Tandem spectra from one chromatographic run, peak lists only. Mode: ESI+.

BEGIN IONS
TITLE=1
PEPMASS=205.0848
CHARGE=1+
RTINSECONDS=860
188.134 1
187.118 13
177.230 13
163.176 7
161.202 1
159.159 2
149.113 100
147.131 2
145.180 3
143.106 2
137.081 2
135.147 53
131.026 3
123.114 7
113.051 1
107.012 1
END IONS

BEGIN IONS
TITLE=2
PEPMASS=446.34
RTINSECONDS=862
429.310 27
317.185 100
316.182 66
315.179 16
279.222 17
278.218 11
277.216 8
273.159 3
272.157 4
235.197 5
234.193 8
233.189 5
228.130 4
227.127 4
211.122 9
210.120 14
209.117 11
178.115 5
177.111 6
167.096 9
166.094 24
165.091 27
147.080 4
135.090 7
134.089 21
133.085 40
122.068 13
121.064 21
END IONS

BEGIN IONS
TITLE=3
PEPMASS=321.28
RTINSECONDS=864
304.212 7
303.253 100
285.242 13
275.205 8
265.161 10
263.202 8
261.215 8
251.210 4
247.166 4
237.241 7
235.201 5
233.183 7
223.124 4
221.192 4
219.211 5
209.178 13
195.217 4
193.143 5
191.203 4
181.109 5
179.139 7
177.144 5
165.213 4
163.198 5
151.130 9
137.086 5
123.123 10
121.089 3
END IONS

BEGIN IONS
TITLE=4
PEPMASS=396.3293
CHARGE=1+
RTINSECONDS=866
380.086 2
379.303 100
378.314 37
364.371 3
361.417 2
355.242 1
354.357 2
352.395 1
351.272 4
350.311 3
340.298 6
339.212 2
338.335 4
337.295 2
336.369 3
324.230 1
319.293 1
308.298 1
275.184 2
274.140 2
207.125 6
149.038 2
END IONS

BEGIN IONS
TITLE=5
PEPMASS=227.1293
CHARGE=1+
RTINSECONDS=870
210.259 3
209.151 62
199.252 1
191.211 23
185.192 3
183.099 6
181.196 3
171.096 5
169.105 19
167.134 2
165.109 100
163.109 4
153.134 2
151.190 3
149.176 2
147.194 3
143.125 1
141.143 1
139.094 13
133.079 37
125.051 1
121.122 10
99.131 2
89.076 11
END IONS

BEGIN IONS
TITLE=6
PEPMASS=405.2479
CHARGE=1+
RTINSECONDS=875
388.253 1
387.277 9
386.346 1
375.929 2
375.240 75
349.232 1
347.371 1
345.271 1
331.247 3
303.187 100
251.215 1
170.147 23
169.140 6
155.171 1
END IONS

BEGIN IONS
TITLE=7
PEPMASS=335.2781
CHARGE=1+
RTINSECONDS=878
318.348 1
317.270 20
299.264 2
291.289 8
289.312 2
281.341 1
279.215 2
277.213 1
275.275 1
273.228 9
247.223 4
237.173 1
229.210 30
223.243 2
195.136 100
191.195 1
185.197 3
177.125 24
151.097 4
149.115 1
141.151 3
133.075 24
107.089 2
89.099 27
71.084 1
END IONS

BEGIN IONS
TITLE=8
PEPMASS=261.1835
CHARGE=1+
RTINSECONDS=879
244.148 5
243.168 100
233.192 13
225.250 2
219.100 7
217.191 11
215.207 6
205.178 28
203.234 19
201.225 7
191.128 57
187.188 9
179.099 2
177.114 49
175.224 4
173.087 4
163.150 15
161.121 3
151.181 6
149.160 23
139.147 10
137.067 3
135.176 12
123.121 5
121.034 6
119.124 2
109.139 2
107.090 28
END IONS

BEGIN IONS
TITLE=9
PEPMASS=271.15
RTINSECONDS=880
253.207 16
243.156 2
235.268 2
229.191 2
227.169 11
225.269 1
215.181 4
209.155 50
201.178 2
197.204 1
191.136 2
187.169 1
183.126 18
177.130 37
167.155 1
165.118 100
163.167 3
161.137 1
149.185 1
147.138 3
133.108 31
123.167 1
121.085 11
95.102 1
89.100 36
END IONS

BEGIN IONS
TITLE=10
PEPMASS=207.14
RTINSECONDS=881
189.211 100
179.132 18
163.203 25
161.188 15
151.076 65
149.875 2
147.131 11
138.955 1
136.139 2
135.131 15
133.073 13
123.112 40
113.013 2
111.065 7
83.037 7
57.022 16
54.992 2
END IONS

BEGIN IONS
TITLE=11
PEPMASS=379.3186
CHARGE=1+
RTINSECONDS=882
362.266 3
361.275 100
347.380 3
343.268 8
333.353 4
323.313 3
321.303 6
319.241 3
309.212 5
305.263 4
291.210 3
277.286 3
267.113 2
265.329 3
257.219 12
253.288 4
251.182 4
237.280 4
235.235 5
233.247 3
223.230 2
221.201 2
209.076 2
195.208 2
191.234 3
163.105 5
151.128 4
149.151 5
END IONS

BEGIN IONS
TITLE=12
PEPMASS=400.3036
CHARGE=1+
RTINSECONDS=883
383.278 3
369.338 1
355.770 1
277.215 7
271.153 100
233.188 4
227.126 3
209.117 14
192.110 1
183.101 4
177.111 7
167.867 1
165.091 33
156.954 1
151.165 1
147.080 3
133.085 21
121.064 24
END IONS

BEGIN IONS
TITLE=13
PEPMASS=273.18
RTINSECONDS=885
256.169 5
255.167 100
245.175 18
231.206 5
229.185 4
227.173 3
217.172 19
215.259 3
213.172 1
211.088 2
203.142 9
201.239 2
199.169 4
191.243 2
189.228 10
177.157 8
166.146 1
165.076 4
163.091 6
161.186 4
159.120 4
151.110 3
149.055 7
147.086 4
135.072 9
133.110 2
127.108 1
109.071 2
END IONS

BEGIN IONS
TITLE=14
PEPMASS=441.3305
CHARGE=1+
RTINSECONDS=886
432.795 6
424.413 7
423.297 23
406.363 2
396.312 3
391.767 6
385.318 5
383.348 3
381.391 5
380.785 2
375.747 3
367.350 4
353.268 3
335.362 6
334.741 22
315.208 100
309.327 3
291.212 5
283.253 2
255.147 2
251.272 2
227.264 2
221.222 2
216.152 3
209.145 4
165.077 2
133.025 4
123.144 2
END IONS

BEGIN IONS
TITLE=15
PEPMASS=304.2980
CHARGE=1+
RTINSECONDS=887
304.298 100
286.215 3
212.236 24
135.080 1
91.054 15
END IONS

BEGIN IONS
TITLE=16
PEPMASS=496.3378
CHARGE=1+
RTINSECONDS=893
479.310 10
478.330 100
461.349 2
451.335 2
440.265 1
433.364 1
429.302 1
227.196 1
184.033 43
124.906 1
104.076 5
END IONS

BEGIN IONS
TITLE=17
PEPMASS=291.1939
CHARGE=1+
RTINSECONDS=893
291.194 42
273.220 13
273.184 100
255.174 10
245.189 43
221.116 5
217.122 8
215.142 7
213.090 7
207.136 5
207.101 17
203.142 7
203.106 32
201.127 4
193.085 14
191.106 12
189.127 7
189.090 22
187.111 4
179.106 4
179.070 9
175.111 9
151.096 17
149.059 7
135.080 8
133.085 12
109.101 5
97.101 6
END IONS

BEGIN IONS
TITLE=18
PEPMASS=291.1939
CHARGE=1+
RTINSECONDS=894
273.785 4
273.182 100
255.188 3
247.213 2
245.192 10
235.134 4
233.228 1
231.281 1
229.197 17
221.194 2
217.198 2
213.167 1
207.141 4
205.197 1
203.164 3
193.118 2
189.175 1
179.084 5
169.167 1
165.180 1
163.191 1
151.107 88
149.138 2
133.091 20
123.111 1
109.110 1
107.082 1
89.065 15
END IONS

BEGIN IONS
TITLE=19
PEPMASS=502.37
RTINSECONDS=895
485.969 3
485.341 100
484.337 14
373.165 25
361.306 39
359.307 1
321.222 1
235.122 2
209.161 2
END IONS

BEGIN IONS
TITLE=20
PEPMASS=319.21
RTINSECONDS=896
302.220 2
301.190 76
291.361 3
283.263 5
273.238 7
263.079 100
261.289 4
251.260 2
245.125 3
235.133 2
231.243 2
219.121 2
217.086 9
207.084 20
197.135 31
193.169 4
191.181 3
179.141 8
177.209 2
175.159 3
165.164 4
163.170 2
151.179 6
149.060 13
141.150 2
137.115 4
135.066 5
109.109 2
END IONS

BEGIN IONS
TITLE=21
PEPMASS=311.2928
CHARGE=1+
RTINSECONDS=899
294.232 6
293.271 94
275.293 89
265.279 8
255.201 13
251.197 8
249.252 10
233.247 23
219.235 9
205.230 15
191.176 30
179.187 22
177.167 11
169.163 9
167.164 6
165.186 49
163.191 6
153.156 5
151.145 100
137.130 31
127.127 16
125.123 15
123.122 38
111.113 14
109.136 49
97.125 10
95.127 25
83.113 10
END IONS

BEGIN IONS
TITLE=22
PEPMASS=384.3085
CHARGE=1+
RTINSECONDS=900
367.338 34
366.348 46
355.321 2
354.427 2
352.335 4
349.398 10
348.292 5
339.357 76
328.277 5
327.266 2
326.312 5
324.392 6
321.383 4
314.233 8
310.277 2
296.293 6
281.310 2
272.169 16
271.117 11
262.245 10
261.241 4
256.146 2
255.142 40
247.254 2
246.203 2
227.764 2
227.086 100
165.127 2
END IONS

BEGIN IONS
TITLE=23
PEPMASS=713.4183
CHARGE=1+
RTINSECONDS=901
696.588 2
695.718 2
678.568 1
655.531 1
613.688 2
612.866 3
582.451 3
581.431 48
538.434 6
525.449 2
500.358 4
499.348 85
459.352 3
416.292 14
406.410 1
367.261 3
299.206 2
298.172 58
255.135 1
242.219 3
217.115 3
216.104 100
202.048 1
166.212 3
159.116 6
END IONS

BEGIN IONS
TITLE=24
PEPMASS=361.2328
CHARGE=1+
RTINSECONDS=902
344.366 6
343.293 100
333.300 6
325.338 15
319.288 6
315.388 16
305.100 14
303.283 7
301.283 5
291.297 4
287.301 5
277.260 4
269.336 10
261.209 44
259.207 6
249.253 6
245.287 5
239.238 5
237.282 5
235.277 9
221.246 6
203.255 9
193.191 5
191.230 8
177.220 7
163.212 4
149.163 10
123.127 8
END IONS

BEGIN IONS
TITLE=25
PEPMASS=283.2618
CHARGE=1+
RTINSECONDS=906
266.200 5
265.265 100
255.155 2
247.264 55
241.233 2
237.179 5
227.096 13
225.184 3
223.203 5
213.212 2
209.212 4
199.179 2
195.187 3
191.182 8
181.209 4
177.170 7
165.181 7
163.197 8
161.207 3
151.180 20
149.180 4
139.084 4
137.113 15
135.146 3
123.128 25
113.110 3
99.086 7
81.095 4
END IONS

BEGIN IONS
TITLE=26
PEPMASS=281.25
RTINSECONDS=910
263.256 100
245.256 29
239.282 5
235.222 7
225.164 12
223.204 21
221.250 5
211.193 5
207.115 16
206.125 5
205.166 9
197.150 4
193.163 3
183.104 4
181.216 3
179.220 7
169.156 5
165.157 5
163.200 3
155.086 4
151.115 7
149.135 5
141.045 4
137.119 6
127.113 3
123.079 12
113.143 3
99.137 3
END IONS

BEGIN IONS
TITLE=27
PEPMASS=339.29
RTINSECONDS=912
322.378 1
321.249 100
303.270 11
293.236 8
285.335 4
283.131 24
281.338 1
279.346 1
275.267 4
265.239 2
217.116 63
197.165 3
193.244 2
183.162 1
165.176 2
163.116 1
151.154 8
149.125 2
137.127 2
123.093 2
109.105 3
END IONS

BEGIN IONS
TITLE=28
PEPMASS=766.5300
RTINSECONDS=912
766.522 9
749.504 3
335.257 7
317.246 4
291.231 77
289.251 5
273.220 10
265.163 2
255.158 3
247.205 42
245.188 2
235.132 4
221.137 5
211.132 4
209.116 7
193.122 5
191.106 6
177.111 29
175.096 9
167.106 4
165.090 16
163.111 4
149.096 5
147.080 11
133.085 100
131.070 11
121.064 11
117.090 2
END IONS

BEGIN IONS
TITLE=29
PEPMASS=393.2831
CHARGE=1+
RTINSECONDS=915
376.934 3
376.295 100
375.364 42
357.378 2
351.275 1
347.408 2
337.192 3
335.286 2
333.315 2
309.228 2
281.153 2
271.178 3
END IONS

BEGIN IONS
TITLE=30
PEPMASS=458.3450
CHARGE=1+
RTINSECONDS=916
441.317 7
405.729 2
402.192 2
329.157 5
315.179 88
291.231 40
277.215 9
271.152 8
247.205 30
246.969 2
233.188 4
227.127 9
209.116 40
191.106 2
177.112 17
165.090 100
163.111 5
149.095 3
149.058 2
147.080 14
135.080 3
133.122 1
133.085 79
123.116 4
121.064 71
109.101 3
103.038 65
93.069 3
END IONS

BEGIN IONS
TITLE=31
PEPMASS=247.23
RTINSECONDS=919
229.182 18
219.190 3
203.233 1
201.194 2
191.168 16
189.208 3
185.174 2
177.165 9
175.140 1
163.171 9
151.142 3
149.111 6
135.071 6
125.149 2
121.124 1
109.051 2
107.077 100
89.116 22
END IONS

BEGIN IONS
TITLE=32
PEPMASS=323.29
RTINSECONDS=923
306.355 3
305.320 100
287.255 19
279.340 3
277.225 5
267.158 9
265.286 9
263.201 7
253.157 3
249.194 3
239.204 3
235.160 3
221.117 4
211.183 3
207.156 3
201.154 3
197.254 3
195.215 3
193.242 3
181.080 3
179.166 4
177.161 4
165.153 4
155.097 2
149.122 4
137.171 3
123.112 14
109.114 5
END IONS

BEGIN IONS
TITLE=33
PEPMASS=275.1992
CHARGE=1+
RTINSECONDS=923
275.198 100
257.190 7
247.168 3
233.153 3
219.137 5
215.142 3
205.122 10
203.142 2
201.127 8
191.178 2
191.106 35
189.127 2
187.111 5
177.090 5
175.111 2
173.095 6
163.147 2
163.111 2
163.075 3
159.080 2
149.132 3
149.096 3
149.059 18
135.116 2
135.080 7
121.100 3
111.116 3
109.101 2
END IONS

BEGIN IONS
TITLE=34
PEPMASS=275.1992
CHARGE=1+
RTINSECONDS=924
258.249 9
257.227 100
239.162 3
233.184 10
229.261 8
219.190 28
217.171 7
215.213 4
205.135 37
203.239 4
199.224 2
192.124 2
191.205 67
189.231 6
187.208 3
179.085 4
177.201 15
175.159 4
163.191 9
153.195 8
151.198 7
149.117 24
137.116 5
135.132 10
125.151 2
111.152 3
107.089 12
89.107 3
END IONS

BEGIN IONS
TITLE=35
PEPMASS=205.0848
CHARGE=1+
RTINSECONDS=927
202.180 2
188.173 4
187.211 28
170.037 1
163.113 33
161.164 3
149.028 100
145.160 4
135.136 62
123.147 10
121.133 15
111.094 2
107.103 2
95.109 2
END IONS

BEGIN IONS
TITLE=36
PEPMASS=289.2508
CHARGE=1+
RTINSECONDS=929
272.229 3
271.225 100
261.197 5
247.225 3
245.202 3
233.121 26
231.217 6
229.282 4
227.152 2
219.109 7
217.220 11
215.159 23
207.106 3
205.181 6
203.107 4
201.155 3
191.232 7
189.181 3
187.195 3
177.041 6
175.164 4
167.171 3
163.141 7
161.197 3
151.127 5
149.112 9
135.062 3
123.098 3
END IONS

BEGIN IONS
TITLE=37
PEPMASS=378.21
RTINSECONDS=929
363.359 5
361.275 35
360.230 100
346.258 7
342.366 8
336.311 7
333.236 6
332.392 10
322.311 10
321.212 5
320.282 8
318.341 6
308.271 8
304.354 31
303.273 5
294.193 5
290.224 6
276.266 5
275.095 5
266.209 8
248.163 6
228.165 8
227.206 7
196.236 5
115.061 5
111.153 6
99.120 7
97.119 7
END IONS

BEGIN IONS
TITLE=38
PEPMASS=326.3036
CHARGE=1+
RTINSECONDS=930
326.304 50
298.309 100
284.294 23
123.117 1
109.101 2
97.101 1
95.085 2
END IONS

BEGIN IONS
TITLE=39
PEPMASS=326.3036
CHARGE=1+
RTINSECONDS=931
309.297 39
308.273 50
299.366 4
298.336 100
294.138 3
291.335 9
290.362 7
284.275 24
281.341 3
270.811 1
270.150 6
269.253 2
268.277 3
267.299 3
266.189 2
265.158 4
263.211 1
256.217 3
255.159 2
252.261 1
250.962 2
242.233 2
228.240 3
214.230 2
205.233 2
183.113 38
179.194 1
123.163 2
END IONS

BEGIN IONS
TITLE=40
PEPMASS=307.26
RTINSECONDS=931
307.261 100
289.251 12
289.215 3
271.241 3
251.046 3
249.221 4
237.184 3
223.168 3
195.137 3
191.178 3
181.121 3
177.163 3
165.163 3
163.148 3
153.090 4
151.147 3
149.132 4
149.059 4
137.132 5
137.096 4
135.116 3
123.116 8
123.080 3
121.101 5
111.116 3
109.101 8
97.100 3
95.085 5
END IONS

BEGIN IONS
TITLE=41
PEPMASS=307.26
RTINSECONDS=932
289.219 100
271.253 14
265.209 5
261.169 6
251.217 11
249.208 17
247.215 5
237.250 6
233.264 6
231.171 5
223.157 11
209.138 7
207.180 5
205.152 9
195.230 6
193.236 5
191.237 4
187.140 4
181.117 8
179.172 5
177.145 6
167.133 7
165.149 7
153.124 5
151.188 4
149.160 8
137.081 6
123.162 8
END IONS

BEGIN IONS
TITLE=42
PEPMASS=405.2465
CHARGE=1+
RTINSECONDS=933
375.250 61
321.191 10
318.179 1
303.180 100
291.193 21
274.166 2
251.197 3
247.117 1
237.133 1
220.107 2
219.123 3
170.141 3
135.066 2
123.116 1
109.100 1
END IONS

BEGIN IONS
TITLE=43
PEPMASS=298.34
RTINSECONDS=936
281.254 92
280.286 100
270.317 64
269.326 2
266.205 2
263.260 35
262.291 10
256.273 3
245.277 8
242.224 6
239.238 6
238.207 3
234.193 3
224.232 2
221.262 2
211.204 2
200.171 13
199.230 2
196.168 2
185.167 3
180.207 2
179.190 3
169.150 2
166.203 2
165.194 3
154.172 11
139.085 2
137.164 3
END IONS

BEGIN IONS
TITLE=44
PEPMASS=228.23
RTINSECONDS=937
211.943 3
211.155 100
210.195 32
193.216 70
185.225 2
172.192 3
170.168 8
169.221 4
168.192 1
165.037 1
155.169 2
140.186 2
137.084 1
133.989 3
133.148 1
129.155 2
60.008 4
56.999 1
END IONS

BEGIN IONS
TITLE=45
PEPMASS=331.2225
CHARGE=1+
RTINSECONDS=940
314.253 3
313.272 29
303.222 10
295.314 2
287.224 3
285.295 3
275.176 5
273.219 2
271.294 7
261.168 100
255.085 2
252.999 3
247.160 6
233.164 3
231.180 2
229.184 5
219.151 3
209.115 6
205.113 2
203.122 3
191.170 6
189.153 2
165.216 2
163.169 2
149.074 7
135.135 3
123.139 2
109.089 2
END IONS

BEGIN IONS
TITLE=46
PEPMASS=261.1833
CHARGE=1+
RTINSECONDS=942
244.173 2
243.200 100
233.150 10
219.169 4
217.218 10
215.085 4
205.160 24
203.209 13
201.177 7
191.140 34
189.180 4
187.190 7
177.169 50
175.212 5
173.177 5
163.120 16
159.164 2
151.110 6
149.088 25
139.159 7
137.154 2
135.075 12
133.137 2
123.148 4
107.085 23
99.109 2
97.046 2
81.084 1
END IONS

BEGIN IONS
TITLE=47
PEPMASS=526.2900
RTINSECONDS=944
518.495 1
517.853 12
509.426 54
508.367 21
476.578 2
385.919 2
385.284 100
375.883 4
255.308 2
227.199 6
END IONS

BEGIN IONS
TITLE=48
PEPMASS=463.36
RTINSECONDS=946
454.664 32
446.286 27
445.322 100
444.423 4
435.409 3
431.367 5
427.337 15
418.373 3
417.308 9
407.203 9
405.257 51
403.283 24
389.264 9
376.266 49
370.835 22
361.434 4
351.259 7
347.305 4
341.235 4
335.266 5
309.194 4
255.118 23
250.183 5
247.189 5
239.125 4
231.030 4
209.201 9
195.225 5
END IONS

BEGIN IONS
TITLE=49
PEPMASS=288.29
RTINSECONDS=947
271.179 85
270.262 100
261.283 8
260.208 11
246.262 11
244.291 12
233.267 10
232.258 27
231.280 20
230.142 9
228.193 7
219.234 8
215.194 17
205.173 11
204.196 9
203.165 10
189.197 8
187.160 8
177.121 6
175.170 9
163.178 12
151.090 6
149.176 16
135.085 12
123.127 12
110.997 7
109.138 8
106.073 76
END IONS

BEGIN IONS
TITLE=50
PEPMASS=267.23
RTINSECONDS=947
267.230 100
249.258 5
249.220 29
231.209 9
225.220 5
225.126 7
221.226 8
209.189 8
191.179 6
183.137 17
179.142 6
169.085 5
165.163 7
165.127 9
151.147 13
151.111 5
149.132 4
141.091 6
137.132 15
137.096 5
123.116 17
123.080 5
113.059 6
111.116 5
109.101 18
98.984 5
97.101 6
95.085 13
END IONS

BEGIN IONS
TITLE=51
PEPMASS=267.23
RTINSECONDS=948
249.256 100
239.279 2
231.210 16
225.180 5
223.214 2
221.257 12
211.153 10
209.218 9
207.189 3
197.208 5
193.127 6
189.202 1
181.208 2
179.176 6
175.166 2
169.099 8
165.199 14
163.173 2
155.186 4
151.156 12
149.151 2
141.147 4
137.171 9
123.105 13
109.115 9
99.105 2
97.085 4
95.083 5
END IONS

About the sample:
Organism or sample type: Homo sapiens
Instrument: LTQ Orbitrap Velos
Study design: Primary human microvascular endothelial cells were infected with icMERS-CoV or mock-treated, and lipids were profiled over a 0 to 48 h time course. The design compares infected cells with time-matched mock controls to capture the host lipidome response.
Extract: MPLEx chloroform phase (lipids)
Time: 48 h
Treatment: mock infection
Material: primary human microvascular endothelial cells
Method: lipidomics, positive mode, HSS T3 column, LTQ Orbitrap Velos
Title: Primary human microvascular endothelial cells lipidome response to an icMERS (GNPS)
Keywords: omics, lipidomics, MERS-CoV
